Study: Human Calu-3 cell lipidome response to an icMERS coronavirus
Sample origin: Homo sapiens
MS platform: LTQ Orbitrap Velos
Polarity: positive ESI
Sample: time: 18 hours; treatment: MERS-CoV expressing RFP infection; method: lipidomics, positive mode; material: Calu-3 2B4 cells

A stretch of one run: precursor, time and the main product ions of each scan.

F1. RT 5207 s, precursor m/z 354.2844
strong (>30%): 175.0458 103.0215
medium (5-30%): 337.2862 336.2477 294.1450
weak (<5%): 296.1903

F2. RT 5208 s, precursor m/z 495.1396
strong (>30%): 439.2034 259.0650
medium (5-30%): 383.1410

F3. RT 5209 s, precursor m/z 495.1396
strong (>30%): 439.2742 259.0607
medium (5-30%): 477.4092 435.4556 413.2441 383.1715

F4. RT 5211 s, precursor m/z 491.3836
strong (>30%): 473.4303 431.2091 409.1184
medium (5-30%): 474.3490 455.4303 449.2061 447.3457 445.3337 435.2195 433.2234 429.4525 407.1154 406.0086 403.3292 389.4044 385.0567 348.1630 329.2958 327.1113 306.9866 239.2274
weak (<5%): 483.3609 432.1710 377.3010 361.1957 270.2643

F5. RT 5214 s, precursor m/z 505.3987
strong (>30%): 488.3588 487.4505 445.1749
medium (5-30%): 497.4975 496.8367 486.6648 459.4487 448.1360 447.1986 443.3917 431.3316 423.1531 419.8229 417.3665 403.3697 179.0760
weak (<5%): 477.2712 469.5050 463.4600 461.4651 420.8506 230.0910 221.1459 139.0016

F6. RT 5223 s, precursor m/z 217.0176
strong (>30%): 199.0844 173.0893 157.0377
medium (5-30%): 181.0456 175.9749 175.1482 157.9785 155.0039 114.9762
weak (<5%): 159.1310 111.0947

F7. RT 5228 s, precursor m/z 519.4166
strong (>30%): 501.5103 459.3871
medium (5-30%): 502.4112 489.6710 483.5403 477.3758 476.3828 475.4859 461.2765 460.2178 445.4208 438.1742 437.1583 435.1248 434.1552 431.3755 403.4768 387.1553 357.1583 355.2403 351.3428 327.1227 311.2510 291.2908
weak (<5%): 443.4260 417.2645 389.2761 373.2510

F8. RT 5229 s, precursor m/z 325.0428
strong (>30%): 307.2202 306.2469 265.0464
medium (5-30%): 308.3390 289.3351 283.2479 282.3020 279.1909 267.1665 266.1296 264.1357 263.2146 251.1424 243.0802 237.1083 225.0363 193.0957 181.0916 123.0540
weak (<5%): 296.1227 281.0806 268.1131 223.1220 165.1629 111.1059

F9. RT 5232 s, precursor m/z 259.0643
strong (>30%): 241.0889 217.0206 156.9602
medium (5-30%): 242.2376 240.1203 230.9810 215.1638 213.1507 210.2562 201.0629 199.1571 198.1144 189.2107 185.2184 177.0849 149.0229
weak (<5%): 182.1227 133.1724

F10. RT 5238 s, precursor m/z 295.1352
strong (>30%): 277.1535 237.0945
medium (5-30%): 278.1716 276.1997 259.1588 253.0998 249.0921 235.1282 207.0230 178.9826 149.0846 123.0893
weak (<5%): 239.2439 180.9317

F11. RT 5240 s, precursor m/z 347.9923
strong (>30%): 331.2552
medium (5-30%): 340.3010 332.2326 330.3198 313.2568 307.1366 306.2901 303.2602 291.0197 289.1640 288.2996 287.2178 277.2043 266.9573 261.1418 249.2119 248.1955 247.2221 233.1971 225.1310 211.0287 195.1362 191.1922 179.1734 176.8803 133.0102
weak (<5%): 125.0287 109.1153

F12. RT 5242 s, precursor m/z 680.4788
strong (>30%): 663.5288 662.6523 624.5862 622.4286 620.5486
medium (5-30%): 661.9449 644.8478 636.4536 635.6931 623.1621 621.3599 619.7422 599.1516 598.2910 595.7885 595.1860 594.0421 590.6299 579.4898 568.4938 563.6770 543.2268 520.9741 518.3035 506.3639 491.4452 354.1021 325.2919

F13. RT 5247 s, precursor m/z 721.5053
strong (>30%): 704.6512 703.6520 702.7742 663.5315 661.5761 639.3624
medium (5-30%): 712.5208 686.7053 685.6834 665.4603 662.5805 660.9727 659.5945 650.1843 647.5599 636.1058 633.5209 619.8253 615.4509 597.6335 549.3191 522.1173 519.2953 493.4331 407.3978 397.3022 328.7905 184.0319

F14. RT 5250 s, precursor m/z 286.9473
strong (>30%): 269.2108 104.9109
medium (5-30%): 270.1002 268.1566 251.2433 245.1413 244.1172 228.9839 227.1235 226.1180 213.1228 205.0289 204.1570 198.1443 177.0476
weak (<5%): 228.2753 155.0425

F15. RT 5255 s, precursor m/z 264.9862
strong (>30%): 264.9871 222.9768
medium (5-30%): 247.2422 223.9781 221.9926
weak (<5%): 149.1326 109.1010 97.1011 95.0853

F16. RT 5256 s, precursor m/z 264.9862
strong (>30%): 247.2667
medium (5-30%): 246.3104 191.1819 163.1398 151.0954 149.1963 137.0379 135.1664 111.0510 109.1352 97.0596 95.0659 80.9926
weak (<5%): 205.1975 165.1815

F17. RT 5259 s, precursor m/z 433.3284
strong (>30%): 186.9954 104.9922 98.9840
medium (5-30%): 239.0002 210.9503 208.9533 149.0234

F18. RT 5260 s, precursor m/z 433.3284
strong (>30%): 416.3365 415.4003 375.2238 323.0271 320.9581 289.1429 275.1365 268.9616 141.0430 127.0569
medium (5-30%): 425.1012 389.3640 374.1989 373.1902 351.0428 349.0626 348.1492 335.4174 319.0680 307.1989 293.1949 270.0989 239.0573 209.1325 165.1281 149.0221 99.1098 85.0895

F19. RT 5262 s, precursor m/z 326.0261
strong (>30%): 266.9870 224.9792
medium (5-30%): 267.9934 267.0115 266.0058 249.9745 233.0363 223.9949 216.9895 98.9840

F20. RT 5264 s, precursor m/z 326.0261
strong (>30%): 309.2172 308.2802 267.0558 250.9932
medium (5-30%): 310.2944 291.3069 285.2082 283.1989 281.2839 269.2198 268.1175 266.0180 255.2228 253.2047 245.1239 239.1393 197.0877 183.0732 175.0966 164.0450 137.0821 133.0607 123.0690
weak (<5%): 292.0483 249.3004

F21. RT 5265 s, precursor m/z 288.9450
strong (>30%): 104.9921
medium (5-30%): 227.2007 174.9143 172.9718 106.0861
weak (<5%): 229.0341

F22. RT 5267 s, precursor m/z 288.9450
strong (>30%): 271.2500 227.2199 106.0065 104.9050
medium (5-30%): 270.2751 246.0999 245.2887 243.2024 231.0568 230.0113 229.1283 228.1989 204.0404 203.0078 161.1062 123.0738 107.1057 88.0205
weak (<5%): 253.1901 236.2012 177.0722 83.0490

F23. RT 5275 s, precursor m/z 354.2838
strong (>30%): 337.3141 175.1263 103.0341
medium (5-30%): 336.2913
weak (<5%): 294.2072

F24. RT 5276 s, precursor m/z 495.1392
strong (>30%): 439.2032 259.0649
medium (5-30%): 383.1407

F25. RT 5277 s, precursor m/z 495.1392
strong (>30%): 439.2584 259.0533
medium (5-30%): 477.3992 476.4918 435.4078
weak (<5%): 383.2584

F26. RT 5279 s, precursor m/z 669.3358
strong (>30%): 651.6729 611.0984 609.4657 584.6702 295.2816 283.2962
medium (5-30%): 652.5444 650.6749 633.8544 612.1635 608.7337 607.7727 606.8026 593.2838 587.1584 581.5740 571.5708 566.9852 563.3067 551.0132 535.1979 523.5072 511.2404 509.4166 423.3164 312.3279 284.2906 255.1799

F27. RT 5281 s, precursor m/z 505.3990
strong (>30%): 497.1562 487.4764 445.3987
medium (5-30%): 488.3745 486.5244 469.5170 459.5419 447.3367 443.5427 423.0714 420.7939 420.1689 417.4883 403.3254 389.4672
weak (<5%): 477.5013 462.8840 448.3300

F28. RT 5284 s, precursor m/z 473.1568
strong (>30%): 417.2191 361.1568 237.0833 195.0362
medium (5-30%): 296.9409 181.0836 116.9679 104.9922 103.0750
weak (<5%): 385.2274

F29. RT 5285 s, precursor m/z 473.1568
strong (>30%): 417.2540 237.0311
medium (5-30%): 456.3716 455.3885 454.5472 415.4152 413.2651 412.4329 391.0323 388.1078 195.0250
weak (<5%): 437.3237 399.2597

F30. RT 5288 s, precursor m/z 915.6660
strong (>30%): 469.3385
medium (5-30%): 897.9249 857.5145 855.6705 830.9124
weak (<5%): 898.9058 897.1246 871.7715
